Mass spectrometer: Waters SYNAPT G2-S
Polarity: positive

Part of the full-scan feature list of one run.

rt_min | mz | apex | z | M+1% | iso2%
12.06 | 696.354 | 2.0e3 | - | - | -
12.14 | 404.215 | 5.8e3 | - | - | -
12.14 | 799.382 | 2.7e3 | - | - | -
12.14 | 833.419 | 2.2e3 | - | - | -
12.14 | 835.394 | 1.6e3 | - | - | -
12.20 | 813.411 | 5.1e3 | - | - | -
12.20 | 206.152 | 4.7e3 | - | - | -
12.20 | 240.232 | 4.1e3 | - | - | -
12.20 | 841.411 | 3.5e3 | - | - | -
12.20 | 806.390 | 2.8e3 | - | - | -
12.20 | 813.394 | 2.8e3 | - | - | -
12.20 | 836.402 | 2.6e3 | - | - | -
12.20 | 846.394 | 2.4e3 | - | - | -
12.20 | 838.392 | 2.4e3 | - | - | -
12.20 | 839.408 | 2.3e3 | - | - | -
12.20 | 258.109 | 1.7e3 | - | - | -
12.28 | 584.157 | 6.5e3 | - | - | -
12.28 | 642.233 | 5.9e3 | - | - | -
12.28 | 116.071 | 4.5e3 | - | - | -
12.28 | 635.768 | 4.3e3 | 2 | 93 | -
12.28 | 710.074 | 4.3e3 | - | - | -
12.28 | 709.932 | 3.5e3 | - | - | -
12.28 | 710.218 | 3.1e3 | - | - | -
12.28 | 333.086 | 3.0e3 | - | - | -
12.28 | 793.376 | 2.5e3 | - | - | -
12.28 | 820.397 | 2.1e3 | - | - | -
12.35 | 374.214 | 3.3e3 | - | - | -
12.35 | 770.386 | 1.4e3 | - | - | -
12.41 | 461.124 | 8.2e3 | - | - | -
12.41 | 789.388 | 8.1e3 | - | - | -
12.41 | 848.405 | 7.2e3 | - | - | -
12.41 | 397.254 | 4.7e3 | - | - | -
12.41 | 272.171 | 4.6e3 | - | - | -
12.41 | 129.102 | 3.8e3 | - | - | -
12.41 | 792.402 | 2.8e3 | - | - | -
12.49 | 848.397 | 6.4e3 | - | - | -
12.49 | 828.087 | 5.9e3 | - | - | -
12.49 | 814.169 | 4.5e3 | - | - | -
12.49 | 798.190 | 4.3e3 | - | - | -
12.49 | 246.181 | 4.2e3 | - | - | -
12.49 | 230.096 | 3.9e3 | - | - | -
12.49 | 186.106 | 3.4e3 | - | - | -
12.56 | 468.170 | 7.5e3 | - | - | -
12.56 | 273.144 | 5.3e3 | - | - | -
12.56 | 225.124 | 4.7e3 | - | - | -
12.56 | 114.055 | 3.0e3 | - | - | -
12.64 | 828.255 | 5.3e3 | 2 | 87 | -
12.64 | 128.071 | 4.0e3 | - | - | -
12.64 | 611.184 | 2.1e3 | - | - | -
12.70 | 842.387 | 4.6e3 | - | - | -
12.70 | 796.270 | 3.4e3 | - | - | -
12.70 | 601.331 | 3.0e3 | - | - | -
12.70 | 692.367 | 2.9e3 | - | - | -
12.70 | 827.932 | 2.4e3 | - | - | -
12.70 | 222.133 | 2.3e3 | - | - | -
12.70 | 824.404 | 1.9e3 | - | - | -
12.78 | 147.113 | 7.9e3 | - | - | -
12.78 | 828.095 | 6.0e3 | - | - | -
12.78 | 798.409 | 5.0e3 | - | - | -
12.78 | 835.231 | 4.2e3 | - | - | -
12.78 | 838.425 | 3.2e3 | - | - | -
12.78 | 845.419 | 3.2e3 | - | - | -
12.78 | 849.641 | 2.8e3 | - | - | -
12.78 | 848.267 | 2.7e3 | - | - | -
12.78 | 799.874 | 2.7e3 | - | - | -
12.78 | 826.897 | 2.6e3 | - | - | -
12.78 | 832.047 | 2.2e3 | - | - | -
12.78 | 847.672 | 2.2e3 | - | - | -
12.85 | 848.312 | 5.7e3 | - | - | -
12.85 | 827.750 | 3.6e3 | - | - | -
13.05 | 834.225 | 3.5e3 | - | - | -
13.14 | 793.197 | 3.2e3 | - | - | -
13.14 | 836.410 | 2.9e3 | - | - | -
13.14 | 803.383 | 2.4e3 | - | - | -
13.20 | 263.160 | 7.9e3 | - | - | -
13.20 | 793.396 | 4.2e3 | - | - | -
13.20 | 758.228 | 2.7e3 | - | - | -
13.28 | 486.179 | 7.9e3 | - | - | -
13.28 | 823.404 | 3.4e3 | - | - | -
13.28 | 833.629 | 2.8e3 | - | - | -
13.28 | 800.241 | 2.1e3 | - | - | -
13.41 | 842.943 | 3.8e3 | - | - | -
13.41 | 830.417 | 2.7e3 | - | - | -
13.49 | 128.070 | 6.1e3 | - | - | -
13.49 | 840.750 | 3.2e3 | - | - | -
13.49 | 828.405 | 3.1e3 | - | - | -
13.49 | 818.599 | 2.9e3 | - | - | -
13.55 | 829.056 | 3.7e3 | - | - | -
13.63 | 832.860 | 5.1e3 | - | - | -
13.63 | 783.376 | 4.0e3 | - | - | -
13.63 | 845.849 | 3.3e3 | - | - | -
13.63 | 791.403 | 3.2e3 | - | - | -
13.70 | 848.409 | 6.8e3 | - | - | -
13.70 | 848.484 | 6.5e3 | - | - | -
13.70 | 803.574 | 5.7e3 | - | - | -
13.70 | 767.002 | 5.6e3 | - | - | -
13.70 | 842.408 | 5.6e3 | - | - | -
13.70 | 842.992 | 4.6e3 | - | - | -
13.70 | 801.571 | 4.3e3 | - | - | -
13.70 | 806.195 | 4.2e3 | - | - | -
13.70 | 822.341 | 4.1e3 | - | - | -
13.70 | 834.398 | 3.7e3 | - | - | -
13.78 | 801.811 | 7.6e3 | - | - | -
13.78 | 847.703 | 7.5e3 | - | - | -
13.78 | 841.808 | 7.3e3 | 3 | 90 | -
13.78 | 770.546 | 7.3e3 | - | - | -
13.78 | 847.400 | 6.8e3 | - | - | -
13.78 | 849.406 | 6.4e3 | - | - | -
13.78 | 807.338 | 6.1e3 | - | - | -
13.78 | 843.056 | 6.1e3 | 2 | 76 | -
13.78 | 847.354 | 5.3e3 | 1 | 74 | -
13.78 | 847.756 | 4.6e3 | - | - | -
13.78 | 801.966 | 4.6e3 | - | - | -
13.78 | 767.130 | 4.4e3 | - | - | -
13.78 | 845.148 | 4.2e3 | - | - | -
13.78 | 844.449 | 4.1e3 | - | - | -
13.78 | 838.750 | 4.1e3 | - | - | -
13.78 | 849.763 | 4.0e3 | - | - | -
13.78 | 796.712 | 3.9e3 | - | - | -
13.78 | 837.040 | 3.8e3 | - | - | -
13.78 | 811.037 | 3.5e3 | - | - | -
13.78 | 772.284 | 3.5e3 | - | - | -
13.78 | 807.380 | 3.2e3 | - | - | -
13.78 | 826.152 | 3.2e3 | - | - | -
13.84 | 840.398 | 7.2e3 | - | - | -
13.84 | 847.559 | 7.1e3 | - | - | -
13.84 | 839.803 | 6.9e3 | - | - | -
13.84 | 832.400 | 6.4e3 | 2 | 93 | -
13.84 | 763.405 | 6.3e3 | - | - | -
13.84 | 832.661 | 5.8e3 | - | - | -
13.84 | 803.759 | 5.5e3 | - | - | -
13.84 | 838.548 | 5.3e3 | - | - | -
13.84 | 802.377 | 4.7e3 | - | - | -
13.84 | 810.894 | 4.7e3 | - | - | -
13.84 | 801.284 | 4.3e3 | - | - | -
13.90 | 840.447 | 8.0e3 | 1 | 72 | -
13.90 | 841.503 | 7.0e3 | - | - | -
13.90 | 801.389 | 6.8e3 | - | - | -
13.90 | 801.427 | 6.6e3 | - | - | -
13.90 | 841.198 | 6.3e3 | 2 | 92 | -
13.90 | 841.154 | 6.0e3 | - | - | -
13.90 | 805.799 | 5.7e3 | - | - | -
13.90 | 841.347 | 5.4e3 | - | - | -
13.90 | 755.999 | 4.6e3 | - | - | -
13.90 | 840.537 | 3.9e3 | - | - | -
13.90 | 840.257 | 3.6e3 | - | - | -
13.90 | 783.281 | 3.5e3 | - | - | -
13.90 | 808.245 | 3.4e3 | - | - | -
13.90 | 809.249 | 3.3e3 | - | - | -
13.99 | 809.092 | 6.7e3 | - | - | -
13.99 | 809.193 | 6.2e3 | - | - | -
13.99 | 810.692 | 6.0e3 | - | - | -
13.99 | 835.259 | 4.7e3 | - | - | -
13.99 | 841.305 | 3.5e3 | - | - | -
14.05 | 803.287 | 3.9e3 | - | - | -
14.13 | 841.108 | 3.8e3 | - | - | -
14.19 | 803.906 | 4.9e3 | - | - | -
14.19 | 836.412 | 4.4e3 | - | - | -
14.19 | 826.407 | 3.5e3 | - | - | -
14.28 | 762.123 | 7.3e3 | - | - | -
14.28 | 814.399 | 6.4e3 | - | - | -
14.28 | 814.139 | 5.9e3 | - | - | -
14.28 | 803.804 | 5.4e3 | - | - | -
14.28 | 803.705 | 5.3e3 | - | - | -
14.28 | 814.274 | 4.9e3 | - | - | -
14.28 | 814.202 | 4.9e3 | 3 | 192 | -
14.28 | 813.402 | 4.5e3 | - | - | -
14.28 | 815.938 | 3.8e3 | - | - | -
14.28 | 797.397 | 3.5e3 | - | - | -
14.28 | 817.412 | 3.4e3 | - | - | -
14.28 | 833.458 | 3.4e3 | - | - | -
14.28 | 848.798 | 3.3e3 | - | - | -
14.28 | 809.938 | 3.3e3 | - | - | -
14.28 | 846.655 | 3.2e3 | - | - | -
14.34 | 762.367 | 3.0e3 | - | - | -
14.34 | 816.732 | 2.9e3 | - | - | -
14.40 | 363.115 | 5.1e3 | - | - | -
14.40 | 848.431 | 4.5e3 | 1 | 71 | -
14.40 | 845.315 | 3.5e3 | - | - | -
14.40 | 803.673 | 3.1e3 | - | - | -
14.48 | 846.157 | 3.5e3 | - | - | -
14.48 | 809.896 | 3.5e3 | - | - | -
14.48 | 805.131 | 2.6e3 | - | - | -
14.54 | 822.675 | 4.3e3 | - | - | -
14.54 | 793.646 | 3.5e3 | - | - | -
14.54 | 848.607 | 3.0e3 | - | - | -
14.54 | 849.393 | 2.6e3 | - | - | -
14.63 | 784.991 | 5.8e3 | - | - | -
14.63 | 817.145 | 3.4e3 | - | - | -
14.63 | 762.380 | 3.2e3 | - | - | -
14.63 | 840.614 | 3.0e3 | - | - | -
14.69 | 763.446 | 5.9e3 | - | - | -
14.69 | 651.111 | 5.8e3 | - | - | -
14.69 | 820.118 | 3.2e3 | - | - | -
14.69 | 664.169 | 3.1e3 | - | - | -
14.69 | 348.070 | 2.9e3 | - | - | -
14.69 | 842.502 | 2.9e3 | - | - | -
14.69 | 846.434 | 2.7e3 | - | - | -
14.77 | 814.513 | 8.1e3 | - | - | -
14.77 | 172.108 | 5.8e3 | - | - | -
